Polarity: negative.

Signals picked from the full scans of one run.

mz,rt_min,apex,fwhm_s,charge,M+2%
174.865,12.65,2.0e1,4,-,-
164.896,12.67,2.0e1,32,-,-
117.928,12.72,2.3e1,16,-,-
117.928,13.01,2.2e1,9,-,-
311.169,13.01,1.9e1,7,-,-
485.283,13.11,3.4e1,10,-,-
161.892,13.11,2.0e1,13,-,-
518.976,13.20,3.1e1,17,-,-
144.922,13.23,2.0e1,21,-,-
485.289,13.30,2.4e1,26,-,-
117.929,13.40,1.9e1,30,-,-
309.180,13.43,3.8e1,12,-,-
159.893,13.62,2.2e1,14,-,-
162.894,13.93,2.4e1,14,-,-
713.189,13.96,2.2e1,31,-,-
144.924,14.05,2.8e1,57,-,-
112.985,14.06,2.4e1,4,-,-
925.241,14.08,2.0e1,10,-,-
926.249,14.18,1.9e1,5,-,-
117.928,14.22,2.4e1,42,-,-
485.295,14.25,2.1e1,6,-,-
713.196,14.28,2.7e1,19,-,-
925.234,14.30,2.8e1,8,-,-
655.428,14.52,1.0e2,6,-,-
656.441,14.52,3.4e1,6,-,-
117.926,14.64,2.3e1,10,-,-
714.179,14.64,2.0e1,9,-,-
485.296,14.84,2.1e1,10,-,-
713.194,14.86,3.8e1,12,-,-
117.926,14.93,2.9e1,11,-,-
926.252,15.07,4.1e1,4,-,-
713.191,15.13,5.4e1,6,-,-
160.896,15.17,2.7e1,36,-,-
715.197,15.22,2.1e1,10,-,-
116.927,15.27,2.4e2,151,-,-
1001.254,15.27,3.0e1,9,-,-
117.928,15.29,4.9e1,37,-,-
457.323,15.29,4.7e1,8,-,-
789.227,15.29,2.3e1,9,-,-
485.282,15.30,3.5e1,8,-,-
325.187,15.32,2.7e1,32,-,-
114.936,15.41,2.6e1,54,-,-
715.187,15.44,2.2e1,10,-,-
159.895,15.46,2.1e1,31,-,-
789.220,15.51,2.6e1,16,-,-
925.240,15.59,1.1e2,52,1,-
162.896,15.59,3.4e1,34,-,-
182.993,15.63,2.1e1,27,-,-
1001.285,15.64,2.9e1,23,-,-
714.195,15.71,3.9e1,37,-,-
355.162,15.75,4.1e1,7,-,-
485.289,15.76,3.3e1,21,-,-
637.160,15.81,2.6e1,27,-,-
637.148,15.95,2.6e1,14,1,-
927.236,15.95,2.4e1,11,-,-
725.434,16.00,3.7e1,6,1,-
925.242,16.04,9.4e1,22,-,-
325.185,16.04,2.3e1,36,-,-
134.895,16.04,2.2e1,38,-,-
433.343,16.09,1.9e1,8,-,-
182.990,16.10,4.2e1,21,-,-
199.854,16.21,2.0e1,6,-,-
741.436,16.24,3.7e1,5,-,-
117.928,16.26,5.5e1,58,-,-
637.158,16.27,2.3e1,6,-,-
713.201,16.29,3.3e1,7,-,-
200.861,16.32,7.3e1,16,-,-
182.992,16.36,5.4e1,15,-,-
201.860,16.36,2.4e1,12,-,-
132.925,16.38,1.9e1,26,-,-
113.928,16.44,4.7e1,92,-,-
115.919,16.49,4.3e2,153,-,-
116.189,16.49,2.4e1,29,-,-
144.927,16.49,2.1e1,26,-,-
117.925,16.55,5.3e1,54,-,-
200.859,16.56,8.5e1,45,-,-
101.935,16.61,3.8e1,80,-,-
100.934,16.63,1.8e2,118,-,-
926.230,16.65,2.0e1,8,-,-
199.853,16.72,2.8e1,44,-,-
201.860,16.78,2.7e1,21,-,-
293.187,17.16,2.8e1,12,-,-
144.925,17.21,2.3e1,13,-,-
117.923,17.23,4.3e1,29,-,-
293.179,17.24,3.5e1,31,-,-
925.233,17.31,2.3e1,14,-,-
182.990,17.36,7.6e1,95,-,-
101.933,17.46,2.8e1,45,-,-
925.254,17.46,2.5e1,6,-,-
293.184,17.60,3.3e1,11,-,-
588.906,17.68,3.7e1,8,-,-
626.884,17.68,2.0e1,5,-,-
112.986,17.70,2.5e2,94,-,-
520.912,17.70,5.3e1,8,-,-
248.965,17.72,8.0e1,9,-,-
316.950,17.72,7.1e1,7,-,-
384.944,17.72,6.3e1,4,-,-
452.928,17.72,5.8e1,6,-,-
129.976,17.72,3.0e1,9,-,-
925.239,17.72,2.9e1,6,1,-
180.976,17.72,2.8e1,7,-,-
157.013,17.74,3.2e1,8,-,-
604.883,17.75,2.6e1,6,-,-
158.915,17.75,2.5e1,9,-,-
656.886,17.75,2.1e1,4,-,-
338.865,17.82,1.1e2,3,-,-
270.870,17.84,4.5e1,6,-,-
387.795,17.84,3.7e1,5,-,-
609.661,17.87,3.9e1,7,-,-
304.878,17.87,2.3e1,8,-,-
103.921,17.89,5.4e1,13,-,-
540.716,17.91,3.0e1,9,-,-
637.615,17.91,2.9e1,5,-,-
672.624,17.91,2.1e1,4,-,-
307.859,17.92,1.3e2,11,-,-
800.520,17.92,2.6e1,11,-,-
352.857,17.94,2.5e2,11,1,-
469.784,17.94,1.1e2,9,-,-
570.720,17.94,9.3e1,9,-,-
615.710,17.94,8.3e1,10,-,-
572.706,17.94,8.3e1,6,-,-
537.721,17.94,7.2e1,9,-,-
217.863,17.94,6.6e1,13,-,-
262.863,17.94,6.6e1,12,-,-
274.862,17.94,5.6e1,7,-,-
617.701,17.94,5.4e1,6,-,-
391.794,17.94,5.0e1,11,-,-
457.793,17.94,4.1e1,7,-,-
574.710,17.94,3.8e1,14,-,-
650.649,17.94,3.4e1,10,-,-
543.715,17.94,3.2e1,8,-,-
190.929,17.96,1.7e2,10,-,-
146.939,17.96,1.6e2,12,-,-
102.950,17.96,1.1e2,13,-,-
263.866,17.96,5.3e1,11,-,-
726.585,17.96,4.8e1,12,-,-
455.790,17.96,4.6e1,14,-,-
500.797,17.96,3.4e1,7,-,-
467.792,17.96,3.2e1,12,-,-
173.875,17.96,2.9e1,11,-,-
684.600,17.96,2.8e1,9,-,-
378.767,17.96,2.7e1,10,-,-
174.875,17.96,1.9e1,9,-,-
687.626,17.97,6.5e1,11,-,-
350.866,17.97,3.8e1,6,-,-
677.633,17.97,3.3e1,7,-,-
174.880,17.97,3.0e1,11,-,-
682.606,17.97,2.6e1,8,-,-
843.485,17.97,2.2e1,8,-,-
813.477,17.97,2.1e1,12,-,-
336.861,17.99,7.7e1,12,-,-
537.707,17.99,5.0e1,8,-,-
638.622,17.99,4.4e1,12,-,-
338.861,17.99,3.6e1,13,-,-
722.556,17.99,2.8e1,10,-,-
146.899,18.01,5.4e1,20,-,-
218.871,18.01,4.3e1,12,-,-
712.560,18.01,4.0e1,7,-,-
644.614,18.01,3.4e1,8,-,-
336.773,18.01,3.2e1,7,-,-
418.756,18.02,5.4e1,9,-,-
757.546,18.02,3.2e1,15,-,-
708.538,18.02,3.0e1,5,-,-
245.822,18.02,2.0e1,16,-,-
381.753,18.02,1.9e1,9,-,-
424.755,18.04,7.9e1,9,-,-
715.563,18.04,4.4e1,14,-,-
235.931,18.04,3.8e1,14,-,-
717.553,18.04,3.4e1,8,-,-
144.899,18.04,3.4e1,26,-,-
216.830,18.04,2.8e1,22,-,-
524.706,18.04,2.7e1,5,-,-
380.759,18.04,2.4e1,5,-,-
218.832,18.04,2.3e1,28,-,-
187.891,18.04,2.3e1,10,-,-
158.895,18.06,5.8e1,74,-,-
761.580,18.06,3.5e1,5,-,-
713.577,18.06,3.0e1,12,-,-
140.902,18.06,2.9e1,29,-,-
334.767,18.06,2.7e1,14,-,-
188.887,18.06,2.6e1,15,-,-
219.837,18.06,2.5e1,12,-,-
190.888,18.08,4.7e1,15,-,-
450.702,18.08,4.7e1,19,-,-
404.717,18.08,3.7e1,11,-,-
565.645,18.08,3.6e1,12,-,-
709.551,18.08,3.2e1,10,-,-
143.901,18.08,2.9e1,21,-,-
376.751,18.08,2.2e1,7,-,-
333.769,18.08,2.1e1,15,-,-
164.897,18.09,7.1e1,44,-,-
567.656,18.09,5.1e1,6,-,-
301.799,18.09,4.2e1,6,-,-
358.720,18.09,3.7e1,9,-,-
217.829,18.09,2.4e1,13,-,-
406.717,18.09,2.3e1,8,-,-
214.829,18.09,2.2e1,12,-,-
593.603,18.11,3.4e1,7,-,-
563.641,18.11,3.0e1,9,-,-
435.654,18.11,2.1e1,6,-,-
658.646,18.11,2.0e1,5,-,-
189.887,18.11,1.9e1,11,-,-
303.788,18.13,4.0e1,29,-,-
357.722,18.13,2.8e1,10,-,-
260.825,18.13,2.0e1,9,-,-
302.788,18.14,6.5e1,18,-,-
422.744,18.14,4.2e1,9,-,-
445.689,18.14,3.3e1,9,-,-
248.942,18.14,3.2e1,9,-,-
259.824,18.14,2.2e1,18,-,-
304.792,18.16,7.9e1,30,-,-
569.631,18.16,2.6e1,12,-,-
364.733,18.16,2.3e1,11,-,-
361.720,18.18,3.5e1,6,-,-
595.581,18.18,2.3e1,5,-,-
250.945,18.19,4.1e1,9,-,-
352.859,18.21,5.6e1,21,-,-
363.719,18.21,2.8e1,8,-,-
449.702,18.23,2.8e1,8,-,-
391.823,18.23,2.5e1,7,-,-
300.792,18.25,3.8e1,30,-,-
392.831,18.28,2.3e1,7,-,-
366.729,18.30,1.9e1,6,-,-
448.688,18.31,2.5e1,10,-,-
361.723,18.33,2.7e1,6,-,-
190.932,18.33,2.1e1,8,-,-
306.793,18.35,4.8e1,8,-,-
308.788,18.36,4.2e1,9,-,-
247.942,18.36,2.3e1,28,-,-
302.787,18.40,5.1e1,14,-,-
246.939,18.43,4.2e1,8,-,-
220.833,18.47,2.0e1,13,-,-
307.792,18.48,3.7e1,6,-,-
137.011,18.50,2.5e1,30,-,-
301.795,18.52,3.1e1,10,-,-
250.946,18.53,4.8e1,38,-,-
304.787,18.55,4.9e1,9,-,-
305.793,18.59,4.7e1,11,-,-
246.943,18.59,3.5e1,8,-,-
362.725,18.65,2.2e1,10,-,-
304.791,18.67,5.0e1,7,-,-
305.789,18.69,4.0e1,17,-,-
303.785,18.70,2.6e1,15,-,-
308.789,18.72,3.1e1,18,-,-
301.795,18.72,2.3e1,12,-,-
302.788,18.79,3.3e1,4,-,-
246.939,18.94,3.8e1,20,-,-
146.899,18.94,2.5e1,9,-,-
302.791,18.96,3.6e1,9,-,-
307.788,19.03,2.5e1,10,-,-
303.792,19.13,2.0e1,17,-,-
302.795,19.15,3.4e1,13,-,-
301.790,19.16,2.3e1,21,-,-
246.938,19.18,3.8e1,9,-,-
250.945,19.25,4.4e1,13,-,-
305.795,19.27,3.6e1,9,-,-
306.788,19.32,2.5e1,11,-,-
304.791,19.37,3.6e1,26,-,-
250.949,19.42,3.7e1,9,-,-
